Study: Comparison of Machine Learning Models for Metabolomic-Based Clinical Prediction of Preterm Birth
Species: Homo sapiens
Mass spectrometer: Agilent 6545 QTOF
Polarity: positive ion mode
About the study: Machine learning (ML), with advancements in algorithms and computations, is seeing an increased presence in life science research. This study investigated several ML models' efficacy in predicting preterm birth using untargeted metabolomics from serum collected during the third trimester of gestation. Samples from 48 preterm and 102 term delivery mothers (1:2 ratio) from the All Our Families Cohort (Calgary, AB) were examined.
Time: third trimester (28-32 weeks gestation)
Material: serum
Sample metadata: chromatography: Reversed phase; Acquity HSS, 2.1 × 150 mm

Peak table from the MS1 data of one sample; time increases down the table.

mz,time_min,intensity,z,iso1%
476.320,10.49,4.2e3,1,20
199.093,10.49,3.5e3,2,24
203.107,10.49,2.9e3,1,15
504.350,10.49,2.4e3,1,27
482.359,10.49,1.7e3,1,27
259.063,10.49,1.6e3,-,-
480.343,10.49,1.2e3,-,-
178.581,10.49,1.2e3,2,27
503.258,10.49,1.0e3,-,-
497.241,10.49,7.8e2,-,-
316.665,10.49,6.5e2,-,-
515.213,10.49,5.7e2,-,-
459.294,10.50,3.8e3,1,24
277.179,10.50,3.1e3,1,19
249.124,10.50,1.9e3,2,26
367.147,10.50,1.7e3,-,-
361.131,10.50,1.4e3,-,-
318.062,10.50,1.3e3,1,24
418.740,10.50,1.3e3,-,-
175.111,10.50,1.0e3,-,-
296.152,10.50,9.9e2,2,49
570.376,10.50,5.8e2,-,-
971.646,10.50,5.8e2,-,-
387.210,10.50,5.5e2,-,-
300.089,10.50,1.6e3,-,-
258.111,10.50,5.9e2,-,-
165.054,10.52,5.5e2,-,-
494.840,10.53,2.3e3,-,-
497.820,10.54,3.6e3,2,32
486.327,10.54,9.1e2,-,-
625.394,10.54,5.7e2,-,-
547.380,10.55,3.1e3,-,-
614.893,10.55,2.0e3,2,45
495.306,10.55,6.8e2,-,-
614.391,10.57,3.3e3,-,-
283.223,10.57,1.2e3,-,-
495.341,10.57,1.2e3,-,-
612.415,10.57,7.5e2,-,-
380.245,10.58,1.4e3,-,-
581.374,10.58,5.6e2,-,-
303.230,10.59,1.7e3,1,20
732.544,10.59,6.6e2,-,-
537.337,10.60,6.8e2,-,-
380.746,10.60,5.6e2,-,-
593.381,10.60,9.4e2,-,-
592.378,10.62,4.0e3,-,-
590.401,10.62,9.1e2,-,-
495.641,10.62,5.8e2,-,-
399.197,10.63,1.8e3,1,23
317.207,10.63,6.1e2,-,-
449.285,10.63,6.1e2,-,-
472.827,10.64,2.0e3,-,-
91.007,10.64,1.1e3,-,-
493.312,10.64,7.3e2,-,-
480.631,10.64,6.9e2,3,85
361.233,10.64,6.2e2,-,-
405.259,10.64,6.0e2,-,-
475.806,10.64,3.3e3,2,36
335.181,10.64,1.2e3,-,-
592.880,10.65,2.3e3,-,-
236.164,10.65,1.5e3,-,-
589.900,10.65,1.4e3,1,25
927.620,10.65,7.0e2,1,50
473.328,10.65,9.5e2,-,-
178.580,10.66,3.9e3,2,22
262.143,10.66,2.3e3,1,18
421.231,10.66,2.3e3,1,17
199.093,10.66,1.8e3,2,28
399.249,10.66,8.9e2,-,-
161.096,10.66,8.7e2,-,-
296.152,10.66,7.3e2,-,-
69.994,10.66,3.2e3,-,-
101.949,10.66,1.2e3,-,-
142.976,10.67,1.1e3,-,-
335.218,10.67,5.2e2,-,-
464.312,10.68,1.2e3,-,-
709.451,10.68,6.5e2,2,89
694.477,10.69,1.6e3,-,-
567.887,10.70,1.5e3,-,-
687.438,10.70,1.0e3,1,33
559.373,10.71,6.5e2,-,-
91.504,10.71,3.2e3,-,-
311.197,10.71,1.2e3,-,-
465.955,10.71,8.6e2,-,-
688.518,10.72,6.5e2,-,-
687.939,10.73,7.1e2,2,46
371.275,10.74,8.1e2,-,-
442.300,10.74,6.8e2,-,-
454.294,10.74,8.6e2,-,-
568.389,10.75,9.9e2,-,-
503.353,10.75,9.2e2,-,-
883.594,10.76,1.1e3,1,42
450.814,10.76,1.8e3,2,46
331.186,10.77,1.8e3,1,20
335.124,10.79,1.4e3,-,-
665.425,10.79,1.4e3,2,79
281.171,10.80,1.2e3,-,-
567.349,10.81,1.5e3,-,-
367.186,10.81,1.2e3,1,21
548.853,10.83,2.8e3,2,35
